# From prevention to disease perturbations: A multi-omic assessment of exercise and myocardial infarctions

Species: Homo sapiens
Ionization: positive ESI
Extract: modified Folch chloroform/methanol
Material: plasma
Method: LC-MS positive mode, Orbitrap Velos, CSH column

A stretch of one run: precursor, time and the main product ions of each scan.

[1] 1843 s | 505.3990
mz <- c(210.9821, 253.1024, 260.0653, 269.0339, 309.3338, 317.3708, 335.1135, 387.0771, 392.9401, 419.8071, 421.0612, 429.2477, 431.3088, 445.0418, 446.0098, 447.2452, 447.9723, 455.1907, 459.5038, 462.7449, 463.4690, 469.2545, 486.7029, 487.4210, 488.4634, 496.6885, 497.4300, 505.3995)
intensity <- c(630, 2289, 709, 879, 646, 677, 687, 1003, 677, 1702, 1682, 745, 718, 2261, 1293, 4980, 734, 805, 720, 2036, 703, 1705, 1055, 10000, 2277, 6372, 1290, 5791)

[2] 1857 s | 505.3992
mz <- c(174.1626, 193.0878, 222.9743, 253.0157, 268.9240, 320.3287, 321.2721, 345.1934, 365.2936, 366.4001, 378.2253, 387.3763, 389.2322, 403.0711, 417.3282, 428.8722, 429.5215, 445.2141, 446.2061, 447.2636, 461.4097, 469.5280, 486.6521, 487.4620, 488.3281, 495.8086, 496.8124, 497.4771)
intensity <- c(986, 2070, 962, 2740, 951, 1404, 1027, 1335, 818, 939, 1292, 1248, 1323, 1303, 2177, 1215, 1051, 3200, 863, 4759, 1590, 1503, 2287, 9188, 4242, 1240, 10000, 5283)

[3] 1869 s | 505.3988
mz <- c(174.0513, 179.0800, 253.0909, 329.3035, 330.3882, 339.0332, 351.0981, 386.4717, 387.3264, 388.9714, 390.2682, 393.2448, 407.3247, 411.2679, 420.8690, 445.1723, 446.2309, 447.2878, 449.2618, 461.3330, 463.1029, 486.7948, 487.4648, 488.4593, 489.2149, 495.9881, 496.8725, 497.4982)
intensity <- c(614, 583, 1410, 646, 649, 698, 900, 928, 1119, 1414, 1133, 1164, 652, 993, 1313, 1569, 1736, 3748, 1203, 701, 593, 4448, 10000, 1699, 670, 1564, 6973, 3594)

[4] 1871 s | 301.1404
mz <- c(133.1020, 171.0860, 176.0873, 189.0249, 193.1914, 203.0252, 207.0927, 240.2239, 241.2686, 243.0955, 244.2111, 245.1321, 254.1989, 259.2506, 273.3288, 282.2789, 283.2010, 284.3174)
intensity <- c(763, 5129, 790, 1826, 438, 1375, 989, 1789, 1943, 1071, 1872, 10000, 1603, 693, 748, 1177, 624, 1258)

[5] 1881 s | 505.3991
mz <- c(206.0457, 253.0715, 265.3263, 267.2933, 362.0344, 375.2431, 379.1778, 387.2067, 388.9349, 411.3939, 420.0893, 421.0002, 423.1930, 431.4398, 443.3230, 445.1902, 446.1732, 447.1627, 448.1466, 461.4969, 469.3298, 470.4117, 477.5065, 486.4431, 487.4636, 488.4228, 495.8902, 497.0495)
intensity <- c(1305, 1833, 713, 701, 1244, 600, 1174, 1724, 2717, 729, 1447, 767, 733, 927, 710, 2250, 1392, 2571, 1191, 632, 1503, 918, 1202, 1241, 10000, 2013, 652, 9331)

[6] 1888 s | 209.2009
mz <- c(100.1341, 139.0808, 148.9991, 152.1645, 166.9674, 182.1459, 191.0003)
intensity <- c(381, 1232, 10000, 219, 4539, 1689, 7524)

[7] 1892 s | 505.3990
mz <- c(174.1242, 253.0315, 267.1920, 309.1211, 386.6962, 387.9168, 388.9230, 400.1495, 419.8030, 420.7022, 429.2173, 431.3954, 441.0023, 441.7847, 443.2242, 445.3225, 446.7702, 460.4558, 461.2435, 462.5061, 463.1310, 469.1109, 470.1155, 486.5548, 487.4971, 488.4737, 496.7631, 497.4206)
intensity <- c(1849, 2207, 1265, 1248, 1521, 1309, 1715, 1473, 1642, 2357, 1394, 1395, 1261, 2334, 1890, 3435, 2502, 1523, 1373, 1489, 2185, 1838, 1282, 2944, 9136, 1976, 10000, 4028)

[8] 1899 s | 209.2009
mz <- c(100.0828, 139.1544, 149.0292, 153.1683, 167.0043, 182.2077, 191.0253)
intensity <- c(508, 1427, 10000, 231, 4854, 1624, 7759)

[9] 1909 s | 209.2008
mz <- c(139.1173, 149.0072, 166.1948, 167.0393, 182.1864, 191.0002)
intensity <- c(1971, 10000, 208, 4900, 1998, 7876)

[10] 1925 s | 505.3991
mz <- c(253.0697, 266.2566, 313.0396, 319.2560, 331.1395, 335.2378, 365.1130, 384.9571, 386.7730, 387.9706, 389.0997, 419.0737, 421.0606, 423.2231, 429.4292, 445.1324, 445.9115, 447.1938, 459.3900, 461.1389, 462.1217, 469.1891, 470.3245, 486.5724, 487.2950, 488.0647, 496.9116, 497.6515)
intensity <- c(4153, 1338, 998, 864, 981, 975, 928, 1741, 997, 1059, 2212, 1505, 2710, 1021, 1257, 3240, 2102, 5591, 1520, 3281, 1204, 2175, 1483, 1936, 7700, 2495, 10000, 1127)

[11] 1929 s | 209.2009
mz <- c(139.1284, 148.9572, 153.1623, 166.9558, 191.0104)
intensity <- c(1544, 10000, 201, 5103, 9258)

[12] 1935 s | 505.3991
mz <- c(253.0683, 301.1416, 317.1054, 319.0422, 329.2751, 331.2974, 344.2516, 370.6636, 385.2354, 387.1385, 388.8542, 404.8387, 406.2887, 419.9693, 423.2790, 432.4924, 437.0026, 445.2108, 446.1116, 447.1679, 448.0762, 461.0648, 463.0356, 469.2138, 486.5643, 487.3535, 488.2191, 496.8056)
intensity <- c(828, 1204, 721, 953, 754, 1541, 615, 710, 1002, 1564, 740, 753, 1067, 1631, 642, 1564, 942, 5142, 2267, 5005, 1404, 1538, 1948, 1592, 2063, 10000, 3579, 9312)

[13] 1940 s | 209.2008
mz <- c(100.1258, 139.1077, 148.9798, 152.1959, 153.1920, 166.9831, 182.1970, 191.0054)
intensity <- c(385, 1627, 10000, 212, 247, 4993, 1573, 7974)

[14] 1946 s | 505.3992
mz <- c(192.9506, 211.0738, 253.0387, 267.1505, 293.1495, 332.2271, 362.2449, 387.0791, 389.0559, 403.4215, 419.9875, 420.8330, 429.2738, 445.0728, 447.1018, 449.3886, 460.7719, 463.1889, 469.3651, 470.2813, 472.2680, 474.6701, 475.6645, 487.3480, 488.3439, 489.9437, 496.8200, 497.5804)
intensity <- c(820, 808, 1189, 800, 704, 928, 1261, 1827, 1725, 667, 1483, 1107, 903, 5229, 6201, 911, 728, 955, 1476, 970, 793, 922, 1060, 9219, 2571, 743, 10000, 3787)

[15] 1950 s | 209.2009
mz <- c(100.1175, 139.1418, 149.0268, 166.9682, 182.2115, 190.9718)
intensity <- c(389, 2026, 9707, 5986, 1727, 10000)

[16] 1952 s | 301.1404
mz <- c(160.9739, 170.9912, 178.0657, 181.0242, 189.0763, 198.1570, 203.1690, 211.0634, 241.1292, 245.0858, 272.8414, 284.2054)
intensity <- c(541, 5145, 1278, 785, 2953, 2697, 1502, 1478, 1476, 10000, 910, 1610)

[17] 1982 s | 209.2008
mz <- c(100.1339, 139.1097, 149.0132, 166.9879, 191.0012)
intensity <- c(256, 1436, 10000, 5093, 8496)

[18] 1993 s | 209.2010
mz <- c(139.0820, 149.0118, 153.1566, 166.1666, 167.0127, 182.1794, 191.0010)
intensity <- c(1432, 10000, 355, 342, 5322, 1870, 8237)

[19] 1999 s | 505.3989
mz <- c(174.1409, 221.1880, 253.0045, 267.2273, 268.8281, 301.1962, 307.1972, 367.3153, 377.9463, 385.3695, 386.7623, 389.8941, 411.2631, 417.4287, 420.0714, 422.7722, 431.1206, 445.1577, 446.1415, 447.2054, 463.4368, 467.2946, 469.0129, 482.8944, 487.2747, 488.3692, 496.2021, 496.8604)
intensity <- c(1923, 859, 2109, 957, 687, 792, 878, 733, 872, 759, 2046, 966, 726, 1326, 2195, 1260, 740, 6362, 1697, 5806, 734, 1133, 785, 936, 9727, 2277, 1006, 10000)

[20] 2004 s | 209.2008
mz <- c(100.1400, 139.1587, 149.0029, 153.1583, 166.9729, 182.2304, 191.0107)
intensity <- c(445, 1498, 10000, 254, 5317, 1499, 8169)

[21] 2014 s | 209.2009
mz <- c(139.0951, 148.9906, 153.1681, 166.1959, 167.0228, 182.2072, 191.0001)
intensity <- c(1807, 10000, 294, 419, 4902, 1757, 8091)

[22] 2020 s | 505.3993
mz <- c(175.1898, 227.0552, 253.0694, 266.2682, 275.0837, 277.2321, 291.1643, 332.3796, 333.3826, 351.0183, 387.0819, 388.9830, 405.1697, 417.3388, 418.4378, 420.3339, 421.2322, 423.9184, 441.0098, 444.8249, 445.4305, 446.8967, 486.5895, 487.4419, 488.2891, 489.0755, 496.7928, 497.4711)
intensity <- c(825, 744, 928, 1313, 690, 838, 760, 662, 665, 724, 1014, 1193, 1168, 1522, 641, 3528, 1005, 682, 860, 1385, 3115, 3835, 2216, 9277, 1826, 1130, 10000, 1085)

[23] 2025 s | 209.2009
mz <- c(100.1196, 139.0798, 149.0037, 167.0487, 182.1896, 191.0122)
intensity <- c(530, 1709, 10000, 4805, 1919, 7856)

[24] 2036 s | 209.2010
mz <- c(100.1335, 139.1143, 149.0031, 153.1869, 166.9924, 182.1557, 190.9834)
intensity <- c(264, 1614, 10000, 291, 5190, 1735, 7959)

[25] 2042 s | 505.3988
mz <- c(123.0979, 253.0439, 366.4417, 385.2808, 385.9821, 387.1822, 387.9761, 389.0373, 389.8525, 417.3054, 419.6752, 420.8226, 429.1686, 431.2551, 444.9424, 446.3875, 447.1597, 447.9454, 460.7368, 462.0740, 463.4475, 468.9647, 470.2686, 486.5764, 487.4952, 488.3928, 496.7922, 497.4334)
intensity <- c(721, 1970, 967, 1116, 816, 2094, 748, 1711, 1000, 938, 1952, 1910, 1300, 1046, 3560, 853, 6152, 1989, 932, 836, 1157, 1771, 1772, 2312, 9800, 1788, 10000, 3511)
